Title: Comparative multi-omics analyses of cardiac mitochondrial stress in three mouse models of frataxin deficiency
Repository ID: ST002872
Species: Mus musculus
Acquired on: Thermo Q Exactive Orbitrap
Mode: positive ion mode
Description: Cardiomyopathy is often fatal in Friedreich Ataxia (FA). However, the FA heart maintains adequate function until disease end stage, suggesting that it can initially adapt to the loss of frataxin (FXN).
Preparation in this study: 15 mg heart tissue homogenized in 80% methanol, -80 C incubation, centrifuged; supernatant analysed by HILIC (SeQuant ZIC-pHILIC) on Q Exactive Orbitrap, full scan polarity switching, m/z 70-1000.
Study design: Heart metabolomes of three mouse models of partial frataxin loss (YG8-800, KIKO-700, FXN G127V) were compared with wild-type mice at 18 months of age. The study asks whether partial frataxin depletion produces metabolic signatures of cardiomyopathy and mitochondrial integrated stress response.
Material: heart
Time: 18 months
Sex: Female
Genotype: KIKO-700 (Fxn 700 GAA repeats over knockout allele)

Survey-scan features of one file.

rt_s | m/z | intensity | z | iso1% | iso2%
691 | 268.060 | 1.4e5 | - | - | -
691 | 226.038 | 1.2e5 | - | - | -
691 | 304.100 | 1.2e5 | - | - | -
691 | 125.107 | 1.0e5 | - | - | -
691 | 502.096 | 9.8e4 | - | - | -
691 | 230.051 | 8.9e4 | - | - | -
691 | 169.080 | 8.6e4 | - | - | -
691 | 613.178 | 7.8e4 | - | - | -
691 | 361.060 | 7.8e4 | - | - | -
691 | 539.088 | 7.7e4 | - | - | -
691 | 332.039 | 7.6e4 | - | - | -
691 | 348.079 | 7.5e4 | - | - | -
691 | 152.038 | 7.3e4 | - | - | -
691 | 120.056 | 6.7e4 | - | - | -
691 | 594.400 | 6.6e4 | - | - | -
691 | 112.076 | 6.3e4 | - | - | -
691 | 165.066 | 6.2e4 | - | - | -
691 | 171.138 | 6.1e4 | - | - | -
691 | 332.095 | 6.1e4 | - | - | -
691 | 138.091 | 5.8e4 | - | - | -
691 | 128.082 | 5.3e4 | - | - | -
691 | 213.094 | 3.8e4 | - | - | -
692 | 170.043 | 4.0e5 | - | - | -
692 | 130.055 | 2.4e5 | - | - | -
692 | 667.136 | 2.3e5 | 1 | 32 | -
692 | 172.061 | 1.9e5 | - | - | -
692 | 148.109 | 1.8e5 | - | - | -
692 | 296.051 | 1.6e5 | - | - | -
692 | 282.119 | 1.5e5 | - | - | -
692 | 466.124 | 1.4e5 | - | - | -
692 | 261.156 | 1.3e5 | - | - | -
692 | 227.034 | 1.1e5 | - | - | -
692 | 310.113 | 1.0e5 | - | - | -
692 | 339.077 | 9.9e4 | - | - | -
692 | 130.057 | 8.4e4 | - | - | -
692 | 208.064 | 8.0e4 | - | - | -
692 | 115.095 | 7.2e4 | - | - | -
692 | 220.025 | 7.1e4 | - | - | -
692 | 76.076 | 6.6e4 | - | - | -
692 | 180.066 | 6.1e4 | - | - | -
692 | 241.228 | 5.4e4 | - | - | -
692 | 165.102 | 5.0e4 | - | - | -
692 | 220.118 | 2.7e4 | - | - | -
694 | 310.057 | 1.8e5 | - | - | -
694 | 274.103 | 1.6e5 | - | - | -
694 | 139.123 | 1.0e5 | - | - | -
694 | 186.034 | 8.6e4 | - | - | -
694 | 127.087 | 8.5e4 | - | - | -
694 | 139.018 | 8.1e4 | - | - | -
694 | 152.082 | 7.4e4 | - | - | -
694 | 354.285 | 6.9e4 | - | - | -
694 | 142.123 | 6.6e4 | - | - | -
694 | 159.157 | 6.5e4 | - | - | -
694 | 812.085 | 6.2e4 | - | - | -
694 | 183.062 | 4.9e4 | - | - | -
694 | 132.057 | 4.5e4 | - | - | -
694 | 133.076 | 4.4e4 | - | - | -
695 | 274.069 | 3.5e5 | - | - | -
695 | 194.118 | 2.0e5 | - | - | -
695 | 359.148 | 1.2e5 | - | - | -
695 | 355.042 | 9.4e4 | - | - | -
695 | 227.061 | 7.9e4 | - | - | -
695 | 306.130 | 7.9e4 | - | - | -
695 | 131.118 | 7.0e4 | - | - | -
695 | 319.120 | 6.4e4 | - | - | -
695 | 223.058 | 5.4e4 | - | - | -
695 | 276.155 | 5.0e4 | - | - | -
695 | 122.086 | 4.7e4 | - | - | -
695 | 198.124 | 3.5e4 | - | - | -
695 | 150.091 | 3.0e4 | - | - | -
696 | 790.105 | 1.9e5 | 1 | 33 | -
696 | 323.181 | 4.7e4 | - | - | -
696 | 127.062 | 4.6e4 | - | - | -
696 | 199.108 | 3.9e4 | - | - | -
696 | 206.114 | 3.9e4 | - | - | -
697 | 285.119 | 1.3e5 | - | - | -
697 | 466.099 | 8.2e4 | - | - | -
697 | 259.151 | 6.9e4 | - | - | -
697 | 337.561 | 6.5e4 | - | - | -
697 | 559.095 | 6.2e4 | - | - | -
697 | 145.097 | 4.8e4 | - | - | -
697 | 665.100 | 4.7e4 | - | - | -
697 | 706.125 | 3.8e4 | - | - | -
699 | 271.104 | 1.7e5 | - | - | -
699 | 533.077 | 7.4e4 | - | - | -
699 | 180.045 | 6.5e4 | - | - | -
699 | 195.032 | 5.9e4 | - | - | -
699 | 500.106 | 4.9e4 | - | - | -
699 | 225.196 | 4.5e4 | - | - | -
699 | 341.027 | 4.2e4 | - | - | -
699 | 164.067 | 3.8e4 | - | - | -
699 | 85.346 | 3.1e4 | - | - | -
700 | 319.045 | 1.9e5 | - | - | -
700 | 303.068 | 1.4e5 | - | - | -
700 | 442.186 | 1.3e5 | - | - | -
700 | 288.119 | 9.4e4 | - | - | -
700 | 325.050 | 6.8e4 | - | - | -
700 | 254.069 | 5.6e4 | - | - | -
700 | 175.119 | 5.6e4 | - | - | -
700 | 72.081 | 4.4e4 | - | - | -
700 | 200.092 | 3.9e4 | - | - | -
700 | 436.143 | 3.8e4 | - | - | -
700 | 153.077 | 3.8e4 | - | - | -
700 | 178.086 | 3.1e4 | - | - | -
700 | 253.080 | 3.0e4 | - | - | -
700 | 188.092 | 2.8e4 | - | - | -
701 | 347.229 | 3.1e5 | 1 | 21 | -
701 | 144.066 | 2.4e5 | - | - | -
701 | 134.049 | 1.2e5 | - | - | -
701 | 134.039 | 1.2e5 | - | - | -
701 | 281.098 | 8.8e4 | - | - | -
701 | 452.083 | 7.3e4 | - | - | -
701 | 234.087 | 5.6e4 | - | - | -
701 | 98.060 | 5.5e4 | - | - | -
701 | 836.177 | 5.3e4 | - | - | -
701 | 122.077 | 4.0e4 | - | - | -
701 | 111.092 | 3.6e4 | - | - | -
702 | 175.072 | 2.1e5 | - | - | -
702 | 663.143 | 9.7e4 | - | - | -
702 | 316.079 | 9.3e4 | - | - | -
702 | 245.060 | 5.5e4 | - | - | -
702 | 199.039 | 3.5e4 | - | - | -
702 | 340.028 | 2.8e4 | - | - | -
703 | 74.024 | 3.0e5 | - | - | -
703 | 291.069 | 8.0e4 | - | - | -
703 | 135.042 | 8.0e4 | - | - | -
703 | 115.050 | 6.4e4 | - | - | -
703 | 328.125 | 5.1e4 | - | - | -
703 | 322.071 | 3.5e4 | - | - | -
703 | 338.062 | 3.3e4 | - | - | -
703 | 147.071 | 3.1e4 | - | - | -
705 | 242.064 | 3.7e4 | - | - | -
705 | 373.208 | 3.3e4 | - | - | -
705 | 273.040 | 3.1e4 | - | - | -
705 | 235.081 | 3.0e4 | - | - | -
705 | 140.046 | 2.8e4 | - | - | -
706 | 289.052 | 2.9e5 | 1 | 14 | 13
706 | 156.027 | 2.3e5 | - | - | -
706 | 438.067 | 1.7e5 | - | - | -
706 | 267.082 | 1.4e5 | - | - | -
706 | 311.034 | 1.4e5 | - | - | -
706 | 422.090 | 1.2e5 | 1 | 24 | -
706 | 254.045 | 9.7e4 | - | - | -
706 | 256.093 | 8.5e4 | - | - | -
706 | 330.553 | 7.1e4 | - | - | -
706 | 291.041 | 6.3e4 | - | - | -
706 | 446.060 | 5.5e4 | - | - | -
706 | 219.098 | 5.4e4 | - | - | -
706 | 557.116 | 5.4e4 | - | - | -
706 | 273.120 | 5.3e4 | - | - | -
706 | 216.036 | 4.1e4 | - | - | -
706 | 255.059 | 3.7e4 | - | - | -
706 | 213.018 | 3.6e4 | - | - | -
706 | 259.059 | 3.6e4 | - | - | -
706 | 479.076 | 3.3e4 | - | - | -
706 | 233.077 | 2.9e4 | - | - | -
706 | 212.087 | 2.9e4 | - | - | -
706 | 307.097 | 2.8e4 | - | - | -
707 | 327.011 | 1.5e5 | - | - | -
707 | 134.040 | 1.5e5 | - | - | -
707 | 333.028 | 1.3e5 | - | - | -
707 | 280.103 | 1.1e5 | - | - | -
707 | 470.145 | 9.8e4 | - | - | -
707 | 247.129 | 9.0e4 | - | - | -
707 | 168.077 | 6.8e4 | - | - | -
707 | 289.064 | 6.7e4 | - | - | -
707 | 204.135 | 6.4e4 | - | - | -
707 | 424.077 | 5.6e4 | - | - | -
707 | 328.075 | 5.4e4 | - | - | -
707 | 158.165 | 5.2e4 | - | - | -
707 | 262.093 | 4.6e4 | - | - | -
707 | 249.108 | 3.9e4 | - | - | -
707 | 460.050 | 3.7e4 | - | - | -
707 | 190.071 | 3.4e4 | - | - | -
707 | 311.046 | 3.3e4 | - | - | -
707 | 153.139 | 2.9e4 | - | - | -
707 | 267.024 | 2.7e4 | - | - | -
707 | 150.077 | 2.7e4 | - | - | -
708 | 271.046 | 1.1e5 | - | - | -
708 | 527.159 | 7.1e4 | - | - | -
708 | 298.102 | 5.5e4 | - | - | -
708 | 290.085 | 3.4e4 | - | - | -
708 | 141.102 | 3.0e4 | - | - | -
708 | 259.051 | 2.9e4 | - | - | -
710 | 151.087 | 2.3e5 | - | - | -
710 | 250.051 | 1.3e5 | - | - | -
710 | 204.087 | 1.1e5 | - | - | -
710 | 112.087 | 5.4e4 | - | - | -
710 | 212.053 | 5.3e4 | - | - | -
710 | 275.135 | 4.1e4 | - | - | -
710 | 113.035 | 3.3e4 | - | - | -
710 | 173.092 | 3.2e4 | - | - | -
710 | 94.065 | 2.9e4 | - | - | -
711 | 105.042 | 2.3e5 | - | - | -
711 | 318.203 | 1.8e5 | - | - | -
711 | 205.082 | 1.6e5 | - | - | -
711 | 232.141 | 1.5e5 | - | - | -
711 | 89.071 | 6.1e4 | - | - | -
711 | 114.063 | 4.8e4 | - | - | -
711 | 336.078 | 4.6e4 | - | - | -
711 | 199.044 | 4.5e4 | - | - | -
711 | 332.095 | 3.9e4 | - | - | -
711 | 218.125 | 3.5e4 | - | - | -
711 | 193.983 | 3.4e4 | - | - | -
711 | 323.145 | 3.2e4 | - | - | -
712 | 169.058 | 1.0e5 | - | - | -
712 | 261.121 | 3.7e4 | - | - | -
712 | 522.204 | 3.7e4 | - | - | -
712 | 132.082 | 3.2e4 | - | - | -
712 | 132.072 | 3.0e4 | - | - | -
714 | 190.119 | 1.1e5 | - | - | -
714 | 344.006 | 7.7e4 | - | - | -
714 | 270.148 | 4.3e4 | - | - | -
714 | 319.162 | 3.6e4 | - | - | -
714 | 222.005 | 3.5e4 | - | - | -
715 | 216.985 | 2.8e5 | - | - | -
715 | 562.096 | 1.5e5 | 1 | 20 | -
715 | 144.102 | 1.4e5 | - | - | -
715 | 333.169 | 9.7e4 | - | - | -
715 | 276.156 | 9.4e4 | - | - | -
715 | 290.146 | 8.9e4 | - | - | -
715 | 416.374 | 7.0e4 | - | - | -
715 | 165.114 | 5.9e4 | - | - | -
715 | 194.103 | 5.7e4 | - | - | -
715 | 284.086 | 5.6e4 | - | - | -
715 | 189.160 | 5.4e4 | - | - | -
715 | 247.140 | 5.0e4 | - | - | -
715 | 184.090 | 4.3e4 | - | - | -
715 | 443.060 | 4.2e4 | - | - | -
715 | 263.061 | 3.6e4 | - | - | -
716 | 292.103 | 1.6e5 | - | - | -
716 | 542.068 | 1.0e5 | - | - | -
716 | 176.092 | 8.9e4 | - | - | -
716 | 167.093 | 4.8e4 | - | - | -
716 | 326.102 | 4.4e4 | - | - | -
717 | 306.059 | 3.4e5 | - | - | -
717 | 388.999 | 1.8e5 | - | - | -
717 | 232.037 | 6.4e4 | - | - | -
717 | 421.077 | 5.5e4 | - | - | -
717 | 164.056 | 3.5e4 | - | - | -
717 | 207.078 | 3.2e4 | - | - | -
717 | 257.154 | 2.8e4 | - | - | -
719 | 252.073 | 3.7e5 | 1 | 9 | -
719 | 367.005 | 6.0e4 | - | - | -
719 | 282.035 | 4.8e4 | - | - | -
719 | 447.004 | 3.8e4 | - | - | -
719 | 356.087 | 3.3e4 | - | - | -
719 | 368.993 | 3.3e4 | - | - | -
719 | 220.138 | 3.1e4 | - | - | -
719 | 165.103 | 2.9e4 | - | - | -
720 | 262.104 | 4.0e5 | 1 | 12 | -
720 | 149.060 | 5.8e4 | - | - | -
720 | 390.963 | 4.1e4 | - | - | -
720 | 155.045 | 2.9e4 | - | - | -
720 | 214.099 | 2.7e4 | - | - | -
721 | 260.053 | 2.8e5 | - | - | -
721 | 247.094 | 2.6e5 | - | - | -
721 | 276.085 | 6.7e4 | - | - | -
721 | 155.082 | 6.7e4 | - | - | -
721 | 277.140 | 5.8e4 | - | - | -
721 | 467.127 | 4.6e4 | - | - | -
721 | 368.981 | 4.3e4 | - | - | -
721 | 319.125 | 4.1e4 | - | - | -
721 | 304.162 | 3.8e4 | - | - | -
721 | 711.039 | 3.8e4 | - | - | -
721 | 156.066 | 3.5e4 | - | - | -
721 | 680.050 | 3.2e4 | - | - | -
721 | 191.111 | 3.0e4 | - | - | -
722 | 470.048 | 3.0e5 | 1 | 13 | -
722 | 219.134 | 2.9e5 | - | - | -
722 | 218.079 | 2.5e5 | - | - | -
722 | 486.055 | 2.2e5 | - | - | -
722 | 517.049 | 1.7e5 | - | - | -
722 | 173.015 | 1.2e5 | - | - | -
722 | 116.011 | 1.2e5 | - | - | -
722 | 173.013 | 1.2e5 | - | - | -
722 | 539.033 | 1.1e5 | - | - | -
722 | 257.000 | 8.0e4 | - | - | -
722 | 274.069 | 7.2e4 | - | - | -
722 | 293.021 | 7.1e4 | - | - | -
722 | 155.011 | 7.0e4 | - | - | -
722 | 248.053 | 6.5e4 | - | - | -
722 | 324.046 | 5.7e4 | - | - | -
722 | 210.977 | 5.6e4 | - | - | -
722 | 566.042 | 5.6e4 | - | - | -
722 | 250.999 | 5.4e4 | - | - | -
722 | 530.019 | 5.2e4 | - | - | -
722 | 305.063 | 5.1e4 | - | - | -
722 | 597.038 | 5.0e4 | - | - | -
722 | 181.037 | 5.0e4 | - | - | -
722 | 173.031 | 4.4e4 | - | - | -
722 | 732.093 | 4.3e4 | - | - | -
722 | 477.042 | 4.3e4 | - | - | -
722 | 658.069 | 4.1e4 | - | - | -
722 | 270.998 | 4.0e4 | - | - | -
722 | 689.062 | 4.0e4 | - | - | -
722 | 251.995 | 4.0e4 | - | - | -
722 | 277.045 | 3.9e4 | - | - | -
722 | 358.004 | 3.3e4 | - | - | -
722 | 151.050 | 3.2e4 | - | - | -
722 | 180.102 | 3.0e4 | - | - | -
724 | 253.009 | 3.2e5 | - | - | -
724 | 336.022 | 3.1e5 | - | - | -
724 | 327.045 | 2.2e5 | - | - | -
724 | 302.064 | 2.1e5 | - | - | -
724 | 508.037 | 2.0e5 | - | - | -
724 | 255.065 | 1.9e5 | - | - | -
724 | 284.053 | 1.9e5 | - | - | -
724 | 164.008 | 1.6e5 | - | - | -
724 | 231.027 | 1.0e5 | - | - | -
724 | 372.046 | 9.8e4 | - | - | -
724 | 320.074 | 9.3e4 | - | - | -
724 | 455.060 | 9.2e4 | - | - | -
724 | 701.099 | 9.2e4 | - | - | -
724 | 335.135 | 9.0e4 | - | - | -
724 | 205.035 | 8.8e4 | - | - | -
724 | 554.996 | 8.7e4 | - | - | -
724 | 394.028 | 8.2e4 | - | - | -
724 | 235.093 | 7.9e4 | - | - | -
724 | 267.024 | 7.2e4 | - | - | -
724 | 327.024 | 5.6e4 | - | - | -
724 | 544.060 | 5.3e4 | - | - | -
724 | 510.000 | 4.8e4 | - | - | -
724 | 446.083 | 4.8e4 | - | - | -
724 | 296.038 | 4.7e4 | - | - | -
724 | 312.016 | 3.8e4 | - | - | -
724 | 727.010 | 3.8e4 | - | - | -
724 | 187.071 | 3.6e4 | - | - | -
724 | 176.067 | 3.5e4 | - | - | -
724 | 353.021 | 3.4e4 | - | - | -
724 | 356.041 | 3.3e4 | - | - | -
724 | 474.078 | 3.3e4 | - | - | -
724 | 406.091 | 2.9e4 | - | - | -
725 | 191.066 | 2.4e5 | - | - | -
725 | 220.082 | 1.8e5 | - | - | -
725 | 425.023 | 1.4e5 | - | - | -
725 | 337.080 | 1.3e5 | - | - | -
725 | 561.014 | 1.1e5 | - | - | -
725 | 582.062 | 8.9e4 | - | - | -
725 | 382.982 | 8.6e4 | - | - | -
725 | 298.036 | 5.9e4 | - | - | -
725 | 443.083 | 5.8e4 | - | - | -
725 | 477.077 | 5.1e4 | - | - | -
725 | 508.172 | 5.1e4 | - | - | -
725 | 386.062 | 4.2e4 | - | - | -
725 | 754.076 | 4.2e4 | - | - | -
725 | 353.114 | 4.1e4 | - | - | -
725 | 174.076 | 4.1e4 | - | - | -
725 | 324.129 | 3.4e4 | - | - | -
725 | 619.019 | 3.4e4 | - | - | -
725 | 610.184 | 3.2e4 | - | - | -
725 | 227.103 | 2.8e4 | - | - | -
726 | 244.082 | 1.7e5 | - | - | -
726 | 450.128 | 1.6e5 | 1 | 20 | -
726 | 184.028 | 1.3e5 | - | - | -
726 | 191.011 | 7.5e4 | - | - | -
726 | 209.021 | 5.8e4 | - | - | -
726 | 274.104 | 5.0e4 | - | - | -
726 | 467.155 | 3.2e4 | - | - | -
726 | 759.222 | 2.8e4 | - | - | -
727 | 261.120 | 4.1e4 | - | - | -
727 | 339.070 | 4.0e4 | - | - | -
729 | 159.100 | 3.8e4 | - | - | -
730 | 176.056 | 1.5e5 | - | - | -
730 | 114.062 | 6.4e4 | - | - | -
730 | 497.058 | 6.3e4 | - | - | -
730 | 74.071 | 5.1e4 | - | - | -
730 | 562.084 | 4.7e4 | - | - | -
730 | 223.075 | 4.4e4 | - | - | -
730 | 578.054 | 4.1e4 | - | - | -
730 | 547.059 | 3.3e4 | - | - | -
730 | 198.037 | 3.0e4 | - | - | -
730 | 163.087 | 2.8e4 | - | - | -
731 | 384.057 | 3.9e5 | - | - | -
731 | 406.039 | 3.5e5 | 1 | 8 | -
731 | 771.116 | 6.5e4 | - | - | -
731 | 428.022 | 6.4e4 | - | - | -
731 | 464.045 | 6.1e4 | - | - | -
731 | 466.063 | 3.8e4 | - | - | -
733 | 334.090 | 9.7e4 | - | - | -
733 | 519.128 | 6.3e4 | - | - | -
733 | 262.140 | 5.6e4 | - | - | -
733 | 249.999 | 3.9e4 | - | - | -
734 | 325.043 | 3.7e5 | 1 | 12 | -
734 | 445.061 | 2.8e5 | - | - | -
734 | 213.040 | 1.8e5 | - | - | -
734 | 195.017 | 1.3e5 | - | - | -
734 | 559.107 | 8.7e4 | - | - | -
734 | 564.099 | 7.7e4 | - | - | -
734 | 375.044 | 6.2e4 | - | - | -
734 | 325.102 | 5.5e4 | - | - | -
734 | 347.025 | 3.4e4 | - | - | -
735 | 216.015 | 2.2e5 | - | - | -
735 | 634.116 | 1.5e5 | - | - | -
735 | 194.033 | 8.0e4 | - | - | -
735 | 536.080 | 7.8e4 | - | - | -
735 | 656.098 | 6.0e4 | - | - | -
735 | 342.070 | 6.0e4 | - | - | -
735 | 307.043 | 5.8e4 | - | - | -
735 | 290.020 | 5.1e4 | - | - | -
